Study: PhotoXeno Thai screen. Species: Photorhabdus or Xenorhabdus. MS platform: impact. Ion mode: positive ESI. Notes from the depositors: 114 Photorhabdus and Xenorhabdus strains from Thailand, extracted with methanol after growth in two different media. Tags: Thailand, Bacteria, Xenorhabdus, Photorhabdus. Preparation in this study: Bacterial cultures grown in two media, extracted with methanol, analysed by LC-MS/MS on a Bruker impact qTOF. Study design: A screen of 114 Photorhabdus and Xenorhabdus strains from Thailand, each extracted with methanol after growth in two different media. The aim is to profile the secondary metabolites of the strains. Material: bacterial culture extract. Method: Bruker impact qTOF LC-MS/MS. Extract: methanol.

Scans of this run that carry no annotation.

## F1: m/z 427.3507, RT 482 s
mz_values: [95.084, 97.100, 109.100, 123.080, 123.116, 129.102, 130.086, 133.101, 140.106, 147.112, 169.122, 313.749, 358.303, 358.806, 359.307, 367.308, 375.823, 380.814, 381.317, 381.819, 386.814, 387.313, 395.327, 395.829, 396.333, 396.836, 399.821, 408.337, 408.829, 409.331, 409.835, 417.341, 417.842, 418.346, 418.848, 419.350]
intensity_values: [6, 3, 4, 6, 13, 5, 3, 3, 11, 4, 6, 3, 5, 3, 2, 2, 3, 9, 5, 3, 5, 3, 35, 23, 11, 3, 4, 3, 10, 3, 4, 100, 53, 49, 20, 5]

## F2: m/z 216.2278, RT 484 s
mz_values: [97.100, 98.061, 101.949, 102.929, 111.116, 112.117, 112.991, 114.969, 115.056, 130.074, 133.964, 134.955, 141.023, 143.049, 143.085, 144.079, 146.060, 157.013, 165.068, 173.029, 178.075, 189.071, 190.080, 191.086, 192.091, 198.222, 199.225, 200.228, 202.078, 203.086]
intensity_values: [22, 2, 3, 3, 2, 2, 2, 2, 4, 2, 3, 7, 2, 4, 3, 2, 3, 2, 3, 3, 5, 3, 3, 20, 7, 100, 20, 3, 4, 4]

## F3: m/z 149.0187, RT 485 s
mz_values: [100.073, 101.002, 102.044, 103.054, 103.956, 105.045, 105.919, 107.046, 109.983, 111.086, 116.004, 116.908, 116.942, 116.971, 117.055, 119.092, 121.027, 121.041, 121.073, 123.092, 124.164, 126.970, 131.057, 133.959, 134.919, 135.103, 139.002]
intensity_values: [14, 30, 12, 100, 17, 13, 9, 17, 13, 11, 11, 47, 15, 11, 9, 9, 99, 45, 13, 29, 7, 13, 10, 13, 11, 14, 11]

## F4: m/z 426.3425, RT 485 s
mz_values: [95.084, 100.111, 109.100, 123.079, 123.115, 140.106, 258.181, 283.717, 340.260, 358.302, 375.820, 377.810, 380.814, 381.822, 386.814, 387.822, 395.326, 395.829, 396.334, 396.835, 399.820, 400.321, 408.827, 409.329, 409.831, 417.340, 417.842, 418.346, 418.849, 419.350, 426.345]
intensity_values: [9, 2, 5, 2, 3, 7, 2, 3, 2, 3, 2, 4, 4, 3, 3, 3, 16, 8, 8, 4, 4, 3, 6, 4, 2, 100, 48, 33, 14, 6, 6]

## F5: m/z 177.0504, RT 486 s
mz_values: [97.994, 101.002, 101.077, 106.999, 113.960, 116.004, 117.003, 117.069, 121.027, 124.023, 128.062, 128.106, 128.128, 129.069, 129.109, 130.065, 131.000, 131.085, 134.084, 134.956, 134.981, 136.092, 139.005, 149.023, 149.068, 150.026, 151.034, 153.002, 153.927, 154.025, 156.032, 157.065, 163.093, 167.034, 168.034, 175.034]
intensity_values: [2, 24, 3, 5, 3, 5, 6, 9, 11, 4, 5, 7, 3, 5, 2, 3, 3, 3, 3, 4, 3, 3, 2, 100, 3, 15, 3, 3, 2, 2, 3, 5, 2, 4, 4, 5]

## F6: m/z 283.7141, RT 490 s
mz_values: [95.085, 100.111, 101.115, 105.033, 114.090, 115.091, 128.107, 129.102, 142.040, 142.086, 150.128, 157.137, 182.119, 185.165, 190.078, 191.086, 192.093, 193.098, 196.133, 199.181, 202.079, 203.085, 204.093, 205.102, 206.106, 210.150, 213.160, 219.079, 220.089, 221.093, 227.174, 231.080, 235.112, 236.117, 263.106, 280.229]
intensity_values: [4, 43, 3, 5, 17, 2, 3, 3, 2, 3, 4, 27, 3, 7, 4, 5, 36, 8, 4, 9, 4, 16, 9, 18, 3, 7, 10, 2, 100, 17, 5, 3, 19, 5, 4, 3]

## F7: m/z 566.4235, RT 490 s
mz_values: [100.110, 102.066, 114.090, 117.090, 124.080, 131.069, 133.085, 134.090, 142.085, 144.077, 146.093, 155.099, 156.102, 166.090, 168.108, 177.112, 185.166, 188.102, 196.133, 197.137, 199.123, 199.180, 210.149, 213.160, 221.140, 227.176, 241.190, 255.171, 326.244, 327.247, 340.260, 341.263, 453.342, 454.346, 563.374, 566.429]
intensity_values: [23, 75, 7, 9, 53, 8, 100, 7, 25, 6, 21, 10, 5, 7, 10, 33, 8, 6, 61, 7, 5, 8, 48, 17, 6, 14, 6, 6, 56, 10, 56, 9, 30, 7, 5, 32]

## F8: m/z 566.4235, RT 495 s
mz_values: [100.110, 102.066, 114.091, 117.090, 124.080, 128.106, 131.070, 133.086, 134.089, 142.086, 144.076, 146.093, 149.085, 155.098, 156.102, 166.089, 168.107, 175.097, 177.112, 185.165, 190.120, 196.134, 210.149, 211.153, 213.159, 227.175, 241.190, 265.162, 269.188, 326.244, 327.246, 340.259, 354.275, 439.328, 453.344, 566.427]
intensity_values: [9, 94, 9, 6, 57, 6, 7, 100, 5, 23, 14, 27, 7, 15, 9, 8, 6, 5, 26, 12, 8, 21, 94, 11, 21, 6, 4, 4, 5, 89, 16, 10, 5, 19, 18, 29]

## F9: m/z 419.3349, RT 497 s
mz_values: [95.085, 97.100, 100.110, 109.100, 126.090, 129.103, 142.086, 149.024, 183.115, 297.734, 302.735, 351.294, 351.798, 369.317, 370.802, 373.807, 374.308, 379.321, 380.303, 380.811, 388.319, 388.821, 389.323, 389.826, 392.820, 399.811, 401.325, 401.821, 402.329, 410.333, 410.834, 411.338, 411.838, 416.353, 416.833, 419.335]
intensity_values: [3, 3, 4, 4, 3, 4, 4, 6, 7, 2, 3, 5, 3, 3, 3, 5, 2, 2, 3, 3, 29, 9, 3, 3, 2, 2, 2, 6, 3, 100, 46, 17, 9, 2, 4, 4]

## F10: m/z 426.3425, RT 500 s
mz_values: [95.084, 100.111, 109.100, 123.079, 140.107, 268.706, 309.745, 331.759, 358.303, 358.804, 375.820, 380.811, 381.314, 395.327, 395.828, 396.332, 408.828, 417.340, 417.842, 418.344, 418.849, 426.346]
intensity_values: [3, 3, 3, 3, 5, 2, 3, 2, 3, 3, 3, 8, 3, 30, 16, 4, 4, 100, 47, 15, 2, 6]

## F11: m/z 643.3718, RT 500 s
mz_values: [99.079, 102.066, 113.058, 115.075, 117.090, 124.080, 129.102, 131.070, 133.085, 134.089, 144.076, 146.093, 155.098, 166.090, 168.107, 175.097, 177.112, 188.103, 190.120, 199.125, 200.125, 210.117, 221.139, 232.130, 239.140, 243.151, 254.144, 258.145, 265.165, 328.223, 356.218, 357.220, 389.186, 469.301, 470.307, 582.387]
intensity_values: [9, 48, 4, 6, 13, 58, 4, 8, 100, 5, 17, 41, 19, 19, 20, 4, 51, 14, 8, 12, 6, 9, 16, 7, 5, 5, 6, 14, 8, 8, 20, 4, 5, 13, 5, 5]

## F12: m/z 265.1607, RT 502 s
mz_values: [96.089, 97.967, 97.989, 99.078, 100.038, 103.052, 109.099, 115.054, 118.922, 119.094, 120.082, 120.987, 121.099, 125.095, 129.103, 134.955, 134.974, 135.935, 148.930, 151.088, 152.969, 157.944, 164.110, 165.133, 176.054, 181.040, 185.120, 191.085, 191.117, 192.094, 194.102, 201.089, 220.087, 221.093, 222.143, 245.163]
intensity_values: [24, 14, 11, 13, 11, 15, 15, 22, 15, 16, 29, 13, 17, 15, 13, 21, 14, 13, 14, 18, 12, 22, 19, 14, 19, 12, 13, 100, 18, 39, 14, 12, 27, 12, 12, 12]

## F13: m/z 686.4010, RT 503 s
mz_values: [99.079, 100.111, 102.066, 114.090, 117.090, 124.080, 133.085, 142.086, 144.076, 146.093, 155.099, 156.102, 166.090, 171.149, 177.112, 185.165, 188.103, 196.133, 199.144, 210.149, 213.160, 214.163, 221.139, 227.176, 312.228, 313.232, 326.244, 327.247, 340.260, 341.263, 439.328, 440.332, 453.343, 454.347, 566.426, 567.431]
intensity_values: [3, 11, 16, 6, 4, 14, 25, 10, 5, 6, 4, 2, 4, 3, 11, 10, 3, 8, 5, 13, 23, 2, 3, 4, 15, 3, 100, 17, 11, 3, 31, 9, 18, 4, 12, 4]

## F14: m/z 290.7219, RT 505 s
mz_values: [95.085, 100.111, 101.114, 114.089, 121.104, 128.106, 129.101, 149.105, 152.950, 156.103, 157.138, 164.146, 177.103, 178.107, 185.166, 199.180, 205.097, 206.099, 210.149, 211.145, 213.160, 220.086, 222.121, 224.163, 227.175, 234.185, 258.217]
intensity_values: [8, 100, 7, 4, 2, 7, 4, 4, 2, 3, 15, 7, 11, 2, 3, 8, 13, 3, 4, 3, 7, 3, 2, 3, 6, 2, 2]

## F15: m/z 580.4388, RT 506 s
mz_values: [99.078, 100.111, 102.066, 111.072, 115.075, 117.090, 124.080, 128.106, 129.102, 131.070, 133.085, 142.086, 144.076, 146.093, 149.084, 155.098, 156.102, 157.121, 166.089, 168.107, 177.112, 188.103, 190.119, 196.133, 199.126, 210.149, 211.152, 213.160, 221.137, 224.165, 227.175, 340.260, 341.262, 354.275, 467.359, 580.442]
intensity_values: [8, 34, 96, 9, 5, 8, 61, 4, 5, 5, 100, 4, 17, 23, 5, 17, 7, 5, 8, 9, 34, 6, 6, 6, 6, 45, 6, 6, 6, 7, 5, 40, 8, 7, 7, 19]

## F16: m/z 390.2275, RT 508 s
mz_values: [100.075, 100.111, 105.069, 114.090, 115.094, 142.086, 150.129, 164.127, 182.117, 185.165, 186.168, 196.133, 197.137, 206.170, 213.160, 214.163, 220.168, 227.175, 235.181, 236.183, 255.170, 276.710, 277.211, 308.222, 326.244, 327.247, 333.251]
intensity_values: [2, 2, 4, 40, 2, 25, 34, 4, 3, 30, 3, 47, 5, 3, 33, 3, 64, 4, 21, 3, 4, 27, 9, 2, 100, 15, 2]

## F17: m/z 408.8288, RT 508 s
mz_values: [100.111, 114.091, 118.067, 123.119, 126.054, 142.086, 144.065, 185.165, 196.132, 213.160, 214.163, 235.182, 236.154, 257.166, 270.219, 287.701, 288.203, 292.695, 293.196, 322.234, 326.245, 344.241, 344.746, 349.238, 349.739, 350.240, 352.248, 358.216, 370.259, 399.827, 403.344, 403.839, 404.789, 405.287, 405.790, 408.832]
intensity_values: [19, 24, 65, 14, 45, 34, 67, 33, 20, 39, 14, 54, 91, 19, 37, 29, 14, 94, 33, 15, 100, 31, 39, 82, 21, 20, 15, 37, 29, 19, 20, 15, 25, 60, 20, 39]

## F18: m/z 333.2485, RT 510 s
mz_values: [95.084, 114.091, 115.093, 142.086, 147.114, 150.129, 164.126, 171.151, 179.964, 185.165, 186.167, 196.134, 197.138, 206.170, 213.160, 214.162, 220.168, 221.172, 227.176, 235.182, 255.171, 276.710, 277.211, 277.715, 317.076, 318.080, 326.244, 327.247, 328.250]
intensity_values: [2, 32, 3, 31, 3, 37, 9, 2, 2, 23, 3, 30, 4, 7, 26, 5, 100, 3, 4, 3, 5, 39, 13, 3, 13, 5, 91, 12, 3]

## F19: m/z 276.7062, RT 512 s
mz_values: [95.084, 104.051, 105.032, 109.099, 114.090, 150.129, 151.086, 165.102, 190.079, 191.087, 192.094, 193.098, 197.134, 202.078, 203.085, 204.093, 205.101, 213.160, 219.080, 220.088, 221.094, 231.082, 235.111, 263.105]
intensity_values: [4, 3, 3, 2, 6, 5, 7, 10, 4, 6, 40, 2, 2, 3, 13, 7, 21, 3, 2, 100, 4, 4, 12, 5]

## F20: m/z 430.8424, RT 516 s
mz_values: [95.085, 100.111, 177.102, 179.118, 183.114, 205.097, 206.101, 222.124, 223.108, 225.124, 276.709, 319.796, 320.296, 326.243, 333.251, 383.316, 392.322, 392.823, 404.322, 404.823, 412.322, 412.833, 413.328, 413.829, 414.331, 420.832, 421.334, 421.840, 422.341, 422.843, 423.347, 424.345, 428.261, 429.282, 430.845]
intensity_values: [2, 7, 8, 3, 3, 38, 4, 4, 3, 4, 3, 7, 3, 2, 3, 3, 7, 4, 9, 7, 3, 9, 34, 18, 4, 6, 4, 100, 50, 17, 3, 3, 7, 10, 47]

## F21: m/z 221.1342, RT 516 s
mz_values: [95.968, 96.044, 100.931, 104.913, 105.041, 110.061, 115.055, 116.961, 119.020, 121.034, 121.065, 127.972, 130.941, 134.955, 136.100, 137.964, 142.995, 144.052, 144.088, 146.057, 148.096, 149.023, 150.080, 157.093, 167.033, 167.065, 174.092, 186.079, 189.071, 190.079, 191.087, 191.138, 192.090, 202.081, 209.033, 219.084]
intensity_values: [7, 6, 7, 6, 7, 5, 8, 6, 5, 17, 8, 7, 6, 7, 5, 5, 7, 8, 7, 9, 8, 100, 6, 6, 7, 6, 10, 6, 9, 23, 54, 7, 18, 5, 7, 6]

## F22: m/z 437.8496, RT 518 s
mz_values: [95.085, 100.111, 102.066, 114.091, 124.080, 130.065, 166.052, 191.118, 219.111, 221.093, 235.108, 241.192, 290.723, 319.234, 326.241, 340.256, 354.272, 354.777, 364.131, 373.139, 399.829, 400.326, 407.825, 408.836, 409.331, 420.336, 420.839, 425.359, 425.856, 428.848, 429.350, 429.851, 430.349, 432.354, 432.860, 437.852]
intensity_values: [14, 49, 9, 9, 11, 15, 15, 18, 39, 10, 13, 12, 16, 10, 18, 12, 9, 10, 24, 12, 10, 12, 11, 14, 11, 30, 12, 25, 20, 100, 57, 15, 13, 21, 13, 51]

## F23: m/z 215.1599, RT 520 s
mz_values: [96.003, 98.059, 98.991, 102.997, 103.056, 105.033, 115.052, 116.058, 116.966, 117.067, 118.067, 121.014, 127.051, 128.048, 132.047, 135.061, 136.025, 136.058, 137.113, 139.026, 143.010, 143.086, 144.081, 149.058, 153.111, 159.068, 164.999, 167.070, 188.053, 188.930, 190.079, 191.084, 193.991, 198.091, 198.223, 203.087]
intensity_values: [10, 17, 19, 14, 11, 11, 56, 10, 9, 12, 11, 10, 14, 16, 10, 18, 13, 12, 17, 13, 15, 16, 15, 12, 14, 15, 14, 9, 16, 10, 16, 100, 12, 9, 10, 16]

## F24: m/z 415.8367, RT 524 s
mz_values: [95.084, 100.111, 118.068, 119.085, 149.023, 151.086, 165.103, 196.133, 213.161, 221.094, 223.107, 235.182, 236.152, 243.162, 298.275, 299.703, 300.203, 326.246, 356.243, 358.216, 378.304, 378.806, 387.312, 387.813, 388.316, 398.322, 406.833, 407.329, 408.332, 408.832, 409.324, 409.826, 410.332, 411.797, 412.296, 415.838]
intensity_values: [30, 81, 90, 72, 28, 32, 53, 29, 29, 47, 76, 46, 37, 55, 38, 100, 30, 42, 78, 35, 36, 41, 75, 92, 30, 44, 61, 39, 50, 29, 88, 58, 34, 30, 37, 98]

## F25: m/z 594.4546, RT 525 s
mz_values: [99.079, 100.111, 102.066, 111.072, 113.059, 115.075, 117.090, 124.080, 129.102, 131.069, 133.085, 134.089, 144.076, 146.093, 155.099, 157.122, 166.090, 168.107, 177.112, 178.115, 188.104, 190.120, 199.126, 210.117, 210.149, 221.138, 224.165, 227.175, 232.129, 243.182, 254.142, 328.186, 340.260, 354.276, 467.360, 594.458]
intensity_values: [13, 10, 89, 7, 3, 6, 18, 58, 8, 7, 100, 5, 18, 35, 19, 5, 14, 10, 37, 4, 6, 7, 5, 4, 7, 9, 16, 4, 5, 4, 4, 3, 12, 4, 3, 6]

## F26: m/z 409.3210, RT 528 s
mz_values: [95.085, 97.100, 100.111, 109.100, 121.100, 123.116, 135.117, 137.132, 149.107, 177.103, 178.105, 179.119, 195.112, 205.097, 206.100, 222.124, 223.108, 243.181, 350.768, 373.795, 374.297, 382.800, 383.300, 383.802, 391.313, 391.807, 392.306, 392.809, 400.319, 400.820, 401.321, 401.821, 409.324]
intensity_values: [18, 3, 3, 9, 3, 6, 2, 2, 3, 17, 2, 2, 3, 35, 5, 5, 3, 3, 2, 5, 2, 17, 10, 3, 5, 17, 10, 4, 100, 53, 15, 4, 92]

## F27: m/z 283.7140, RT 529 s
mz_values: [95.083, 105.033, 115.053, 142.040, 191.085, 192.094, 193.097, 202.079, 203.085, 204.092, 205.101, 219.082, 220.088, 221.092, 231.082, 235.112, 263.107]
intensity_values: [2, 3, 3, 3, 4, 37, 8, 3, 19, 5, 19, 2, 100, 19, 3, 15, 3]

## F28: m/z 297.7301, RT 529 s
mz_values: [95.084, 100.112, 101.113, 109.100, 111.082, 111.098, 114.093, 121.101, 133.104, 134.953, 134.984, 139.084, 145.063, 151.091, 157.097, 157.136, 161.947, 165.103, 185.166, 191.083, 193.100, 199.181, 203.088, 205.100, 210.150, 219.078, 219.177, 220.091, 221.097, 227.176, 236.079, 264.231, 275.255, 279.104, 294.224, 295.279]
intensity_values: [17, 100, 11, 16, 9, 9, 12, 12, 12, 11, 10, 10, 10, 10, 11, 9, 12, 10, 10, 29, 21, 15, 9, 23, 12, 16, 12, 28, 18, 12, 11, 15, 10, 17, 17, 13]

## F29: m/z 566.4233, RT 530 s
mz_values: [99.079, 102.066, 111.072, 113.058, 115.075, 117.090, 124.080, 131.069, 133.085, 134.089, 144.076, 146.093, 155.099, 157.123, 159.101, 166.091, 168.107, 175.096, 177.112, 178.115, 188.102, 190.119, 199.125, 210.116, 210.150, 221.139, 232.128, 326.244]
intensity_values: [5, 82, 4, 4, 6, 12, 64, 4, 100, 5, 13, 30, 17, 2, 3, 12, 8, 4, 32, 3, 7, 6, 4, 3, 3, 7, 2, 2]

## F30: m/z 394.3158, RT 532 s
mz_values: [95.085, 97.100, 107.085, 109.100, 121.100, 123.116, 124.120, 133.100, 135.115, 149.133, 150.058, 151.110, 165.102, 166.106, 169.122, 192.114, 193.097, 210.124, 211.108, 222.123, 276.710, 289.269, 297.734, 298.274, 358.790, 367.795, 368.297, 376.801, 377.302, 377.803, 385.315, 385.813, 386.312, 386.811, 392.388, 394.319]
intensity_values: [9, 2, 3, 7, 4, 19, 2, 4, 3, 2, 2, 1, 39, 5, 5, 1, 8, 9, 6, 7, 1, 2, 1, 2, 2, 6, 3, 11, 6, 2, 40, 22, 8, 2, 3, 100]

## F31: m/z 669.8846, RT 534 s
mz_values: [100.110, 102.066, 117.090, 124.080, 129.101, 133.085, 144.076, 146.094, 155.098, 166.090, 168.107, 172.134, 177.112, 182.117, 187.107, 188.103, 199.125, 200.127, 221.138, 239.139, 257.149, 326.242, 328.223, 329.182, 340.259, 356.218, 357.222, 370.233, 460.224, 469.302, 470.304, 570.331, 570.831, 582.384, 660.883, 669.885]
intensity_values: [10, 33, 15, 33, 29, 74, 13, 23, 17, 12, 13, 14, 32, 9, 10, 14, 12, 23, 14, 22, 12, 16, 37, 10, 10, 100, 18, 13, 9, 67, 15, 27, 17, 9, 9, 9]

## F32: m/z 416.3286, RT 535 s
mz_values: [95.084, 97.100, 100.111, 109.100, 119.085, 121.100, 123.116, 133.101, 163.123, 169.122, 191.118, 192.121, 219.113, 220.116, 223.108, 236.140, 237.123, 380.803, 387.312, 389.809, 390.310, 398.322, 398.815, 399.316, 399.817, 407.327, 407.828, 408.329, 408.830, 409.327, 416.332]
intensity_values: [13, 2, 3, 8, 6, 2, 15, 3, 3, 3, 20, 3, 23, 3, 2, 5, 4, 4, 2, 11, 6, 6, 14, 8, 2, 100, 55, 16, 4, 2, 75]

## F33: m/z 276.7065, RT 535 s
mz_values: [103.053, 105.033, 107.004, 115.053, 127.055, 127.087, 128.062, 135.082, 145.063, 152.059, 155.059, 155.080, 165.068, 167.075, 178.077, 189.053, 189.070, 190.078, 191.086, 192.094, 193.103, 201.044, 202.079, 203.086, 204.093, 205.063, 205.100, 219.081, 220.089, 220.125, 221.094, 231.081, 235.114, 263.113]
intensity_values: [3, 3, 2, 4, 3, 2, 2, 2, 2, 2, 8, 3, 4, 3, 2, 2, 3, 5, 51, 78, 3, 4, 20, 31, 13, 3, 15, 12, 100, 2, 2, 6, 7, 2]

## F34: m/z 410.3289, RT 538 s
mz_values: [100.111, 101.114, 114.090, 119.085, 142.086, 156.102, 157.137, 164.146, 177.103, 183.113, 196.133, 199.180, 205.097, 210.149, 213.160, 224.164, 225.123, 227.176, 234.183, 235.181, 236.184, 290.726, 291.227, 291.729, 340.260, 341.263, 347.268, 347.769, 348.271, 354.275, 399.311, 399.812, 400.319, 400.820, 401.324, 410.331]
intensity_values: [100, 7, 6, 10, 8, 4, 9, 3, 4, 4, 7, 5, 5, 20, 6, 4, 11, 38, 45, 36, 6, 87, 27, 7, 48, 10, 51, 17, 7, 19, 6, 4, 24, 11, 5, 9]

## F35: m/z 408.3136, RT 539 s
mz_values: [100.111, 101.114, 114.091, 128.106, 142.086, 156.101, 157.137, 171.135, 185.164, 196.133, 199.181, 210.149, 211.152, 213.160, 224.165, 225.123, 227.175, 228.178, 234.183, 235.181, 236.184, 241.191, 290.725, 291.227, 291.728, 326.244, 340.260, 341.263, 347.267, 347.769, 348.270, 354.275, 355.277, 399.310, 400.319, 400.820]
intensity_values: [100, 6, 5, 3, 7, 6, 11, 4, 4, 5, 3, 22, 3, 7, 4, 5, 60, 4, 28, 40, 7, 3, 90, 33, 9, 10, 51, 11, 51, 27, 7, 11, 3, 4, 9, 7]

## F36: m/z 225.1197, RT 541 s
mz_values: [95.083, 103.005, 105.032, 105.069, 105.094, 106.036, 108.086, 109.098, 115.055, 118.016, 118.063, 121.027, 124.999, 125.072, 126.073, 128.061, 135.079, 137.973, 149.021, 150.950, 151.052, 158.051, 165.054, 168.957, 170.011, 171.011, 172.008, 181.100, 182.095, 184.096, 191.086, 192.093, 192.962, 204.093, 205.097, 220.088]
intensity_values: [10, 8, 100, 12, 8, 8, 8, 8, 8, 14, 9, 10, 7, 8, 7, 7, 7, 9, 30, 9, 7, 7, 7, 17, 15, 7, 8, 11, 7, 7, 15, 9, 7, 13, 9, 7]

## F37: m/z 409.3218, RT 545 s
mz_values: [100.111, 101.114, 114.091, 119.085, 142.086, 150.129, 156.101, 157.137, 185.165, 196.133, 205.097, 210.148, 213.160, 220.168, 225.123, 227.175, 228.178, 235.181, 249.196, 250.198, 283.718, 284.219, 290.726, 291.227, 326.244, 327.247, 340.259, 341.262, 347.268, 347.769, 348.269, 391.808, 400.319, 400.820, 401.322, 409.325]
intensity_values: [100, 5, 5, 5, 9, 5, 6, 5, 5, 9, 7, 17, 9, 14, 5, 57, 5, 9, 25, 4, 62, 23, 17, 5, 33, 6, 27, 5, 44, 19, 4, 5, 38, 21, 5, 29]

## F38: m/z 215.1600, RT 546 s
mz_values: [95.084, 98.058, 102.013, 102.929, 103.006, 105.068, 105.964, 107.008, 112.032, 115.056, 117.065, 123.118, 127.086, 130.065, 138.131, 141.958, 143.081, 144.090, 146.037, 146.060, 146.098, 147.086, 152.965, 154.078, 165.068, 183.150, 189.070, 189.089, 190.076, 191.086, 192.097, 202.960, 204.093, 205.094, 212.146, 213.081]
intensity_values: [14, 26, 7, 9, 7, 7, 9, 11, 8, 15, 9, 8, 8, 19, 7, 9, 9, 10, 8, 9, 15, 8, 10, 9, 10, 7, 15, 12, 12, 100, 15, 11, 16, 8, 8, 10]

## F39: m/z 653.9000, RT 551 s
mz_values: [99.079, 102.067, 115.075, 117.090, 124.080, 131.071, 133.085, 134.089, 144.077, 146.093, 155.098, 157.124, 166.090, 168.107, 175.132, 177.112, 178.116, 188.104, 190.119, 199.125, 210.116, 212.133, 219.123, 221.139, 225.123, 232.129, 243.151, 254.144, 265.164, 328.190, 329.186, 342.204, 441.270, 442.267, 455.287, 650.352]
intensity_values: [11, 50, 4, 52, 61, 6, 100, 6, 15, 29, 22, 5, 21, 19, 10, 43, 5, 15, 11, 7, 8, 7, 5, 21, 7, 10, 7, 6, 6, 9, 4, 14, 7, 5, 7, 5]

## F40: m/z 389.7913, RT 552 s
mz_values: [95.084, 109.101, 111.115, 121.100, 135.116, 136.974, 150.058, 151.085, 165.102, 193.097, 196.107, 210.126, 211.107, 222.125, 237.182, 289.267, 289.763, 292.204, 295.723, 298.271, 299.731, 304.723, 309.238, 313.730, 333.253, 367.792, 376.802, 377.300, 378.305, 380.812, 385.314, 385.814, 386.304, 386.802, 387.309, 387.815]
intensity_values: [12, 16, 6, 7, 8, 5, 8, 19, 42, 17, 12, 12, 10, 10, 5, 8, 10, 7, 7, 8, 23, 7, 5, 10, 6, 11, 17, 9, 13, 8, 100, 45, 27, 12, 25, 6]
